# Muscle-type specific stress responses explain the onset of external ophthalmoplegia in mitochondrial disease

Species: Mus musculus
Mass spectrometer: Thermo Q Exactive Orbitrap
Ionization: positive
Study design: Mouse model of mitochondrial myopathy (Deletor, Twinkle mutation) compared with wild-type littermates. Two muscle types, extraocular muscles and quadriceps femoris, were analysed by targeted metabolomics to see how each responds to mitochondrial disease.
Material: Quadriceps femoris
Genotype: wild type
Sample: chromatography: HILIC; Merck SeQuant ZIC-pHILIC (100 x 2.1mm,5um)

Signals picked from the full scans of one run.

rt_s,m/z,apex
3,106.972,7.6e5
4,74.099,1.3e5
5,167.154,8.2e5
15,100.076,5.2e5
16,59.061,5.6e5
19,64.016,2.4e6
23,114.066,1.3e6
23,106.972,9.3e5
29,114.066,9.8e5
34,82.053,1.6e6
34,114.066,1.1e6
36,106.972,1.0e6
41,114.066,1.1e6
46,114.066,1.1e6
46,100.076,5.3e5
46,56.050,1.8e5
47,81.045,6.5e5
48,128.949,1.8e5
51,74.071,2.8e5
55,239.139,1.9e6
55,82.053,1.7e6
55,106.972,1.2e6
55,224.128,8.5e5
55,139.123,4.8e5
55,241.155,4.3e5
55,222.112,4.3e5
55,273.167,4.2e5
55,261.121,2.9e5
55,215.125,2.5e5
55,326.254,2.5e5
55,212.033,2.4e5
55,193.134,2.3e5
55,331.209,2.1e5
55,196.170,2.1e5
55,256.059,1.9e5
55,228.232,1.8e5
55,313.176,1.6e5
55,215.077,1.5e5
55,252.025,1.3e5
55,210.170,1.3e5
56,61.040,5.0e5
60,82.053,1.6e6
60,114.066,1.2e6
60,59.061,6.2e5
60,61.040,5.3e5
61,128.950,2.4e5
65,128.958,2.1e5
67,106.972,1.2e6
68,114.066,1.1e6
69,82.053,1.6e6
75,100.076,5.3e5
75,60.045,2.3e5
75,128.958,2.1e5
75,144.982,2.0e5
84,106.972,1.4e6
87,114.066,1.1e6
87,61.040,6.0e5
91,129.957,3.8e5
92,128.960,1.8e5
93,130.958,2.6e5
93,56.050,1.9e5
93,424.864,1.8e5
94,296.918,1.5e6
94,340.882,1.1e6
94,212.936,1.1e6
94,380.900,5.9e5
94,274.936,5.5e5
94,402.882,4.2e5
94,380.874,3.0e5
94,526.883,2.9e5
94,235.921,1.4e5
95,118.086,2.1e6
95,82.053,2.1e6
95,106.972,1.8e6
95,114.066,1.3e6
95,318.900,1.1e6
95,252.928,9.3e5
95,100.076,5.9e5
95,548.865,1.9e5
95,486.865,1.8e5
97,208.939,3.3e5
98,464.883,2.7e5
99,358.918,2.2e5
99,358.893,1.3e5
101,130.159,7.8e5
103,290.189,8.8e5
103,412.306,3.7e5
103,128.950,2.5e5
103,290.992,1.8e5
103,302.196,1.5e5
103,323.528,1.4e5
104,350.207,9.1e5
104,292.192,6.8e5
104,568.457,6.7e5
104,433.782,5.5e5
104,324.621,5.0e5
104,324.420,4.8e5
104,347.427,4.6e5
104,290.591,4.5e5
104,332.185,3.5e5
104,403.862,2.8e5
104,381.257,2.8e5
104,347.628,2.7e5
104,404.063,2.6e5
104,370.233,2.3e5
104,267.985,2.1e5
104,313.397,2.0e5
104,708.511,1.9e5
104,278.175,1.8e5
104,352.484,1.6e5
104,317.715,1.6e5
104,426.321,1.4e5
104,291.193,1.3e5
104,313.598,1.3e5
105,362.987,1.5e6
105,363.237,1.3e6
105,263.684,8.3e5
105,434.032,6.8e5
105,290.792,4.4e5
105,666.368,4.1e5
105,267.785,4.1e5
105,391.745,4.0e5
105,427.265,3.0e5
105,521.658,2.2e5
105,332.872,2.0e5
105,320.700,1.8e5
105,605.315,1.7e5
105,682.363,1.6e5
105,335.232,1.5e5
105,317.882,1.3e5
106,294.861,1.4e6
106,334.730,1.1e6
106,357.215,1.1e6
106,405.274,5.6e5
106,347.227,5.4e5
106,292.443,5.3e5
106,263.935,5.2e5
106,391.494,3.6e5
106,417.159,3.1e5
106,427.378,2.5e5
106,363.739,2.5e5
106,381.056,2.2e5
106,462.289,2.2e5
106,462.540,2.0e5
106,637.305,1.9e5
106,381.457,1.7e5
106,610.184,1.5e5
107,680.480,2.3e6
107,441.788,2.0e6
107,389.254,1.9e6
107,540.426,1.6e6
107,334.479,1.5e6
107,654.332,1.5e6
107,445.636,1.4e6
107,483.647,1.3e6
107,434.780,8.6e5
107,219.174,7.0e5
107,663.453,6.7e5
107,405.524,6.5e5
107,193.139,4.3e5
107,362.298,4.3e5
107,416.758,4.0e5
107,569.460,3.1e5
107,399.347,3.1e5
107,324.821,3.1e5
107,498.804,2.7e5
107,416.373,2.6e5
107,497.207,2.6e5
107,444.405,2.3e5
107,659.287,2.2e5
107,449.360,2.1e5
107,385.178,2.0e5
107,343.199,2.0e5
107,375.250,2.0e5
107,534.286,1.9e5
107,391.780,1.9e5
107,504.320,1.8e5
107,421.329,1.8e5
107,202.107,1.8e5
107,476.068,1.5e5
107,322.212,1.4e5
108,801.552,1.5e6
108,714.468,9.0e5
108,621.310,7.8e5
108,730.463,6.0e5
108,404.283,5.3e5
108,391.284,4.6e5
108,578.040,2.8e5
108,623.326,2.1e5
108,440.267,2.0e5
108,724.966,2.0e5
108,447.347,1.9e5
108,462.321,1.8e5
108,70.925,1.5e5
108,445.223,1.4e5
110,489.227,7.5e5
110,383.400,5.4e5
110,540.029,3.3e5
110,407.176,2.8e5
110,419.315,2.3e5
110,430.389,2.0e5
110,426.265,2.0e5
110,735.418,1.4e5
111,440.410,1.2e6
111,526.361,8.6e5
111,408.280,7.5e5
111,382.301,7.2e5
111,583.377,5.8e5
111,321.315,5.3e5
111,439.246,4.4e5
111,391.316,4.3e5
111,357.147,4.0e5
111,323.163,4.0e5
111,371.163,3.7e5
111,371.315,3.5e5
111,512.416,3.5e5
111,462.146,3.4e5
111,370.269,3.2e5
111,421.310,2.9e5
111,667.950,2.8e5
111,510.318,2.8e5
111,516.444,2.5e5
111,415.342,2.2e5
111,385.194,1.9e5
112,376.342,1.8e6
112,506.254,1.6e6
112,366.373,8.2e5
112,468.441,5.7e5
112,349.271,4.9e5
112,412.295,4.5e5
112,570.458,4.4e5
112,526.431,4.3e5
112,215.143,4.0e5
112,424.363,3.5e5
112,350.327,3.3e5
112,468.390,3.0e5
112,357.300,2.8e5
112,531.408,2.8e5
112,697.656,2.7e5
112,311.126,2.6e5
112,614.484,2.5e5
112,75.074,2.4e5
112,557.451,2.4e5
112,149.133,2.3e5
113,459.247,2.3e6
113,253.253,1.8e6
113,434.290,1.8e6
113,343.222,1.8e6
113,344.316,1.4e6
113,327.289,1.4e6
113,585.375,1.3e6
113,430.244,1.2e6
113,345.237,8.8e5
113,636.593,8.4e5
113,450.379,8.3e5
113,408.308,8.0e5
113,283.263,7.9e5
113,323.258,7.3e5
113,455.334,6.9e5
113,302.269,6.9e5
113,399.251,6.8e5
113,341.305,6.3e5
113,482.405,6.2e5
113,341.204,4.1e5
113,742.636,4.1e5
113,315.227,3.5e5
113,659.519,3.5e5
113,673.660,3.4e5
113,343.284,3.3e5
113,437.265,3.3e5
113,173.133,3.2e5
113,339.289,3.2e5
113,531.269,3.1e5
113,325.216,3.0e5
113,579.433,2.9e5
113,460.327,2.7e5
113,556.442,2.6e5
113,429.321,2.4e5
113,485.288,2.3e5
113,372.238,2.3e5
113,414.358,2.1e5
113,309.279,1.8e5
113,509.288,1.6e5
114,313.274,2.5e6
114,310.311,2.4e6
114,416.228,2.2e6
114,390.312,1.7e6
114,359.316,1.2e6
114,334.310,1.1e6
114,285.243,1.1e6
114,342.238,1.1e6
114,311.258,9.7e5
114,444.332,8.2e5
114,392.310,7.7e5
114,325.140,7.6e5
114,355.284,7.5e5
114,327.253,7.2e5
114,358.295,6.9e5
114,354.337,6.9e5
114,373.295,5.9e5
114,245.226,5.6e5
114,647.645,5.3e5
114,446.348,4.8e5
114,427.305,4.8e5
114,159.076,4.2e5
114,482.324,3.9e5
114,383.215,3.8e5
114,335.256,3.7e5
114,526.313,3.7e5
114,368.316,3.6e5
114,718.631,3.3e5
114,388.342,3.2e5
114,484.385,2.8e5
114,235.242,2.6e5
114,57.069,2.6e5
114,57.070,2.5e5
114,227.184,2.4e5
114,427.354,2.3e5
114,217.195,2.3e5
114,84.584,2.1e5
114,265.253,1.9e5
114,345.226,1.9e5
114,267.268,1.7e5
115,335.219,2.1e6
115,253.216,1.6e6
115,314.269,1.5e6
115,263.237,1.5e6
115,329.269,9.3e5
115,309.242,8.8e5
115,319.225,8.7e5
115,438.379,8.5e5
115,376.319,7.1e5
115,395.277,7.1e5
115,344.279,6.8e5
115,357.311,6.5e5
115,390.323,6.1e5
115,394.353,5.6e5
115,303.232,5.5e5
115,420.332,4.8e5
115,386.326,4.6e5
115,337.274,4.3e5
115,341.269,3.9e5
115,386.196,3.6e5
115,385.248,3.4e5
115,337.200,3.3e5
115,163.148,3.3e5
115,374.303,3.2e5
115,351.252,3.2e5
115,372.274,3.1e5
115,370.331,3.1e5
115,355.247,2.6e5
115,378.265,2.6e5
115,567.364,2.5e5
115,465.282,2.2e5
115,322.186,2.1e5
115,55.054,1.9e5
117,353.266,2.5e6
117,279.232,2.2e6
117,339.154,9.7e5
117,345.264,5.2e5
117,317.269,5.1e5
117,423.275,4.7e5
117,235.206,4.2e5
117,149.023,3.7e5
117,440.358,3.3e5
117,388.269,3.0e5
117,549.330,2.8e5
117,249.221,2.6e5
117,107.049,2.2e5
118,311.222,1.5e6
118,307.227,1.1e6
118,317.207,9.2e5
118,344.243,9.1e5
118,325.237,7.7e5
118,243.195,7.5e5
118,381.202,7.4e5
118,299.222,7.0e5
118,257.211,6.5e5
118,283.227,6.0e5
118,327.216,5.2e5
118,316.248,5.0e5
118,225.221,4.4e5
118,331.190,4.3e5
118,286.274,4.2e5
118,352.306,3.5e5
118,325.274,3.2e5
118,312.253,3.1e5
118,328.284,2.9e5
118,445.316,2.8e5
118,376.269,2.8e5
118,386.253,2.6e5
118,365.230,2.3e5
119,285.206,2.2e6
119,267.195,2.1e6
119,302.233,1.8e6
119,315.253,1.2e6
119,337.235,1.2e6
119,280.264,1.1e6
119,462.342,9.0e5
119,237.112,7.7e5
